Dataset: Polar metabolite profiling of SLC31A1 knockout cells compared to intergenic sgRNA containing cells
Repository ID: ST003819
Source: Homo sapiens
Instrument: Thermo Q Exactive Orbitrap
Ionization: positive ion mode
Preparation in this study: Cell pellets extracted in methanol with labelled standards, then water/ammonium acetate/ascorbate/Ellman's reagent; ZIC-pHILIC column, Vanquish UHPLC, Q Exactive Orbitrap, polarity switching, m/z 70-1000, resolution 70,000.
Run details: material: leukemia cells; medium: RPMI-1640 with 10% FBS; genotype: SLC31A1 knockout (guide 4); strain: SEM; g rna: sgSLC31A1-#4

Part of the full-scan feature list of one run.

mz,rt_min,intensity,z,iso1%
85.076,0.06,2.2e6,-,-
103.087,0.06,6.8e5,-,-
119.081,0.06,3.8e5,-,-
98.071,0.08,9.1e5,-,-
73.076,0.10,3.2e5,-,-
98.071,0.26,7.4e5,-,-
156.077,0.26,2.2e5,-,-
85.076,0.28,1.5e6,-,-
103.087,0.28,4.3e5,-,-
98.071,0.55,1.3e6,-,-
101.071,0.55,8.7e5,-,-
112.087,0.55,7.5e5,-,-
140.082,0.55,7.4e5,-,-
73.076,0.55,7.0e5,-,-
97.076,0.55,4.6e5,-,-
137.082,0.55,4.5e5,-,-
110.071,0.55,4.3e5,-,-
102.066,0.55,3.5e5,-,-
117.066,0.55,3.1e5,-,-
154.097,0.55,3.0e5,-,-
151.098,0.55,2.7e5,-,-
138.066,0.55,2.7e5,-,-
156.077,0.55,2.7e5,-,-
152.082,0.55,2.7e5,-,-
145.097,0.55,2.5e5,-,-
170.092,0.55,2.5e5,-,-
155.093,0.55,2.4e5,-,-
141.077,0.55,2.3e5,-,-
167.093,0.55,2.3e5,-,-
179.093,0.55,2.3e5,-,-
85.076,0.85,1.1e6,-,-
85.076,0.99,1.3e6,-,-
103.087,0.99,4.3e5,-,-
237.196,1.01,1.3e6,-,-
85.076,1.09,1.1e6,-,-
103.087,1.11,3.3e5,-,-
172.133,1.14,9.7e5,-,-
104.071,1.28,2.1e6,-,-
119.081,1.28,2.2e5,-,-
144.982,1.36,3.4e5,-,-
85.076,1.48,1.4e6,-,-
884.542,1.50,4.1e5,-,-
385.273,1.50,2.8e5,-,-
836.543,1.52,1.4e6,1,51
838.557,1.52,1.4e6,1,49
887.562,1.52,7.7e5,1,52
87.623,1.52,7.0e5,-,-
788.541,1.52,6.2e5,-,-
762.528,1.52,4.6e5,1,61
812.543,1.52,4.5e5,1,48
814.559,1.52,4.4e5,-,-
577.518,1.52,3.8e5,1,41
603.534,1.52,3.5e5,-,-
625.518,1.52,3.0e5,-,-
930.604,1.52,2.8e5,-,-
339.289,1.52,2.7e5,-,-
901.344,1.52,2.4e5,-,-
902.392,1.54,1.8e6,1,57
627.533,1.54,1.4e6,1,46
776.553,1.54,1.0e6,1,56
885.365,1.54,8.7e5,1,62
700.570,1.54,7.7e5,-,-
902.573,1.54,7.6e5,1,43
538.520,1.54,5.1e5,-,-
629.548,1.54,4.6e5,-,-
869.371,1.54,4.0e5,1,68
605.549,1.54,3.9e5,-,-
89.953,1.54,3.6e5,-,-
411.362,1.54,3.6e5,-,-
918.370,1.54,3.5e5,1,62
558.433,1.54,3.4e5,-,-
84.396,1.54,3.4e5,-,-
429.372,1.54,3.1e5,-,-
884.609,1.54,3.0e5,-,-
531.407,1.54,2.9e5,-,-
78.173,1.54,2.6e5,-,-
838.627,1.56,2.0e6,1,52
674.285,1.56,1.4e6,1,30
663.453,1.56,1.1e6,1,49
858.595,1.56,9.6e5,-,-
725.529,1.56,9.2e5,1,43
680.478,1.56,9.0e5,1,44
793.555,1.56,8.9e5,-,-
880.585,1.56,8.6e5,1,56
821.622,1.56,8.5e5,-,-
676.300,1.56,7.8e5,1,25
820.583,1.56,6.5e5,-,-
658.291,1.56,4.9e5,-,-
740.521,1.56,4.9e5,-,-
92.508,1.56,4.6e5,-,-
802.627,1.56,4.5e5,-,-
878.567,1.56,4.3e5,1,77
121.028,1.56,4.3e5,-,-
520.509,1.56,3.8e5,-,-
885.546,1.56,3.2e5,1,72
691.311,1.56,2.7e5,-,-
71.085,1.56,2.5e5,-,-
646.255,1.56,2.4e5,-,-
92.844,1.56,2.2e5,-,-
837.616,1.58,2.2e6,-,-
750.539,1.58,2.0e6,1,48
654.331,1.58,1.8e6,1,48
745.555,1.58,1.7e6,-,-
854.567,1.58,1.5e6,1,67
830.567,1.58,1.2e6,1,59
190.050,1.58,1.1e6,-,-
804.551,1.58,1.1e6,1,57
818.604,1.58,1.1e6,1,58
860.613,1.58,1.1e6,1,60
798.598,1.58,1.0e6,-,-
773.622,1.58,9.7e5,-,-
748.523,1.58,9.2e5,1,57
684.201,1.58,8.3e5,1,59
90.066,1.58,8.1e5,-,-
717.560,1.58,7.2e5,-,-
754.535,1.58,6.4e5,-,-
637.304,1.58,6.2e5,1,44
716.521,1.58,5.2e5,-,-
778.535,1.58,4.8e5,1,59
758.219,1.58,4.8e5,-,-
87.175,1.58,4.7e5,-,-
89.618,1.58,4.6e5,-,-
92.732,1.58,4.6e5,-,-
760.510,1.58,4.5e5,-,-
86.951,1.58,4.5e5,-,-
89.953,1.58,4.4e5,-,-
672.270,1.58,4.4e5,-,-
544.418,1.58,3.5e5,-,-
823.601,1.58,3.3e5,-,-
852.551,1.58,3.1e5,-,-
818.568,1.58,2.8e5,-,-
92.620,1.58,2.5e5,-,-
87.063,1.58,2.2e5,-,-
226.180,1.60,2.3e6,-,-
792.587,1.60,2.3e6,1,52
856.582,1.60,2.1e6,1,49
773.585,1.60,1.8e6,-,-
766.571,1.60,1.6e6,1,60
84.620,1.60,1.6e6,-,-
794.565,1.60,1.5e6,-,-
371.315,1.60,1.4e6,1,31
81.394,1.60,1.3e6,-,-
244.190,1.60,1.3e6,-,-
796.581,1.60,1.0e6,1,60
791.622,1.60,9.7e5,-,-
84.284,1.60,9.6e5,-,-
816.642,1.60,8.3e5,-,-
89.842,1.60,8.2e5,-,-
690.540,1.60,7.1e5,1,53
87.734,1.60,6.6e5,-,-
81.505,1.60,6.1e5,-,-
882.600,1.60,6.0e5,-,-
722.509,1.60,5.0e5,-,-
167.034,1.60,4.5e5,-,-
742.572,1.60,4.3e5,-,-
90.177,1.60,4.0e5,-,-
610.182,1.60,3.7e5,-,-
712.525,1.60,3.4e5,-,-
113.132,1.60,2.7e5,-,-
770.602,1.62,1.6e6,1,43
87.511,1.62,1.2e6,-,-
675.674,1.62,7.5e5,1,54
859.600,1.62,6.3e5,-,-
208.169,1.62,5.8e5,-,-
452.394,1.62,5.1e5,-,-
864.643,1.62,5.0e5,-,-
321.315,1.62,4.4e5,-,-
163.148,1.62,4.3e5,-,-
554.462,1.62,3.1e5,-,-
84.731,1.62,3.0e5,-,-
510.436,1.62,2.9e5,-,-
888.643,1.62,2.9e5,-,-
319.299,1.62,2.8e5,-,-
77.038,1.63,1.8e6,-,-
820.619,1.63,1.7e6,-,-
399.250,1.63,1.2e6,-,-
512.415,1.63,1.0e6,1,37
822.633,1.63,8.7e5,1,54
312.326,1.63,8.5e5,-,-
600.467,1.63,7.4e5,-,-
84.507,1.63,6.5e5,-,-
780.586,1.63,6.3e5,-,-
394.352,1.63,6.3e5,-,-
496.420,1.63,5.2e5,-,-
540.447,1.63,4.5e5,-,-
191.143,1.63,4.1e5,-,-
717.589,1.63,3.2e5,-,-
81.618,1.63,2.6e5,-,-
422.383,1.63,2.5e5,-,-
87.286,1.63,2.2e5,-,-
756.551,1.65,2.2e6,1,50
704.523,1.65,1.9e6,1,41
792.552,1.65,1.8e6,-,-
862.624,1.65,1.3e6,-,-
87.623,1.65,1.3e6,-,-
468.389,1.65,1.2e6,1,30
692.556,1.65,1.1e6,-,-
795.569,1.65,7.9e5,-,-
438.378,1.65,7.9e5,-,-
556.441,1.65,7.8e5,-,-
